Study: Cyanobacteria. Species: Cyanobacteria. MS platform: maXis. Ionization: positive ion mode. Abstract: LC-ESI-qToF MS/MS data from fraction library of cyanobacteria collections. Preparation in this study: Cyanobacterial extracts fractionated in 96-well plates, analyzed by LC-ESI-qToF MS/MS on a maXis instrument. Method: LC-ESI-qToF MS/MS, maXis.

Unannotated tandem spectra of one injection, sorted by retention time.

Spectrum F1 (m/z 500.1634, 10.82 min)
ms2 = {500.162: 656, 498.517: 80, 498.165: 583, 496.821: 65, 492.005: 74, 441.165: 83, 440.144: 85, 439.155: 69, 438.144: 290, 400.086: 64, 398.092: 83, 397.106: 69, 388.850: 100, 384.067: 65, 362.924: 231, 355.069: 87, 320.863: 159, 294.944: 97, 257.942: 97, 255.945: 72, 252.877: 170, 241.205: 69, 230.923: 65, 227.955: 106, 226.951: 1000, 206.985: 69, 199.947: 69, 158.964: 265}

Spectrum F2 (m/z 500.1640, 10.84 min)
ms2 = {500.166: 118, 498.172: 210, 484.410: 43, 470.757: 54, 468.139: 49, 456.312: 65, 454.176: 49, 440.143: 56, 438.145: 62, 430.914: 84, 403.181: 49, 398.094: 47, 396.095: 50, 362.922: 243, 356.067: 60, 320.853: 48, 306.887: 50, 298.944: 48, 294.938: 76, 286.815: 48, 269.199: 44, 256.948: 43, 226.950: 1000, 185.887: 46, 184.888: 59, 182.892: 54, 158.965: 151, 109.102: 53}

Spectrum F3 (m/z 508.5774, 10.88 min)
ms2 = {508.580: 1000, 506.564: 116, 506.519: 116, 506.425: 104, 506.328: 90, 505.328: 106, 477.307: 76, 459.376: 78, 442.282: 137, 441.304: 235, 414.791: 76, 385.845: 80, 381.295: 78, 372.183: 88, 371.156: 92, 306.895: 145, 303.925: 106, 284.993: 75, 257.272: 76, 256.306: 75, 252.885: 98, 243.938: 90, 238.941: 94, 226.954: 167, 219.102: 76, 200.867: 76, 198.159: 112, 135.052: 94}

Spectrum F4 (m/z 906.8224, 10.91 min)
ms2 = {906.819: 91, 860.764: 79, 826.799: 119, 809.730: 89, 770.854: 231, 702.880: 146, 635.887: 108, 634.878: 331, 605.431: 83, 566.885: 134, 519.248: 89, 463.888: 115, 443.343: 96, 442.298: 178, 441.526: 106, 441.298: 113, 430.914: 321, 362.923: 280, 355.060: 115, 343.016: 79, 337.150: 87, 294.945: 157, 241.174: 121, 231.106: 117, 228.956: 206, 226.952: 1000, 158.964: 227, 90.977: 100}

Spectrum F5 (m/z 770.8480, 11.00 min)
ms2 = {738.983: 91, 721.744: 72, 703.852: 76, 702.869: 262, 673.771: 89, 634.879: 80, 634.802: 82, 633.479: 87, 568.899: 86, 566.889: 280, 501.904: 72, 499.901: 97, 498.896: 378, 498.712: 80, 441.298: 137, 430.956: 139, 430.909: 266, 384.890: 89, 362.926: 289, 354.799: 87, 353.896: 70, 293.174: 82, 264.132: 70, 237.861: 80, 227.952: 120, 226.950: 1000, 218.913: 70, 158.963: 469}

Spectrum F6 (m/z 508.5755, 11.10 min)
ms2 = {508.579: 1000, 506.572: 103, 506.391: 53, 505.406: 69, 492.557: 64, 464.520: 102, 453.798: 64, 451.782: 71, 447.351: 85, 439.167: 82, 372.162: 85, 320.853: 78, 316.154: 74, 256.282: 96, 256.258: 65, 255.995: 65, 244.112: 64, 226.948: 138, 213.048: 69, 97.106: 91}

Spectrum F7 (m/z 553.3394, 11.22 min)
ms2 = {550.635: 33, 538.303: 25, 516.302: 33, 515.274: 22, 499.286: 73, 498.281: 367, 497.277: 1000, 452.772: 22, 441.214: 100, 414.951: 20, 385.152: 35, 296.060: 20, 226.952: 35, 216.922: 24}

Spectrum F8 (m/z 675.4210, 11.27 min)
ms2 = {675.421: 1000, 673.424: 69, 672.634: 69, 672.396: 57, 663.518: 65, 655.447: 62, 643.936: 73, 605.432: 62, 542.944: 70, 536.885: 69, 472.891: 99, 438.510: 59, 410.362: 59, 408.908: 57, 406.930: 57, 405.935: 69, 379.908: 57, 362.923: 85, 338.861: 83, 320.869: 67, 302.856: 88, 301.102: 57, 276.927: 70, 242.956: 93, 226.957: 149, 158.962: 67, 146.118: 208, 132.987: 72}

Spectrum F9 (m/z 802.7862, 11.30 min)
ms2 = {800.813: 53, 799.620: 93, 668.593: 76, 635.881: 51, 634.902: 68, 620.938: 70, 596.917: 72, 595.843: 74, 567.907: 70, 566.887: 109, 556.868: 80, 509.747: 72, 499.922: 84, 498.958: 78, 498.898: 89, 437.897: 68, 430.916: 195, 425.314: 86, 362.921: 134, 311.933: 74, 298.979: 93, 271.277: 78, 226.951: 1000, 174.935: 78, 158.964: 200, 147.120: 97, 136.106: 91}

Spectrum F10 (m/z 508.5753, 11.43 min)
ms2 = {508.580: 1000, 506.542: 91, 505.475: 129, 505.399: 150, 492.555: 79, 474.879: 84, 471.801: 95, 471.104: 82, 470.384: 91, 469.361: 68, 464.527: 79, 371.156: 86, 365.733: 84, 364.079: 86, 334.338: 88, 318.826: 118, 306.892: 82, 304.842: 100, 301.183: 127, 256.298: 82, 256.254: 95, 254.286: 234, 228.234: 118, 226.950: 136, 174.936: 93}

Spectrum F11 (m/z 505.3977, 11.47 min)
ms2 = {505.399: 1000, 503.812: 82, 503.380: 46, 502.493: 57, 465.181: 39, 456.831: 66, 446.968: 41, 441.284: 49, 437.152: 47, 432.237: 46, 388.850: 52, 382.134: 39, 368.863: 38, 323.003: 39, 321.870: 40, 320.859: 63, 284.339: 52, 284.296: 44, 277.159: 55, 268.305: 38, 252.877: 44, 242.277: 39, 232.963: 38, 230.926: 49, 226.955: 50, 184.889: 89, 175.111: 40, 158.901: 48}

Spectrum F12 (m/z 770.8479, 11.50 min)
ms2 = {768.518: 87, 767.532: 71, 702.860: 133, 698.781: 73, 679.745: 62, 666.202: 66, 634.870: 330, 632.992: 73, 567.072: 78, 566.891: 126, 555.439: 74, 499.901: 108, 498.896: 415, 430.915: 381, 422.437: 67, 363.931: 82, 362.929: 211, 347.192: 82, 315.040: 66, 303.153: 69, 291.156: 89, 228.958: 71, 227.986: 78, 227.952: 80, 226.949: 1000, 183.013: 69, 158.964: 310, 152.145: 92}
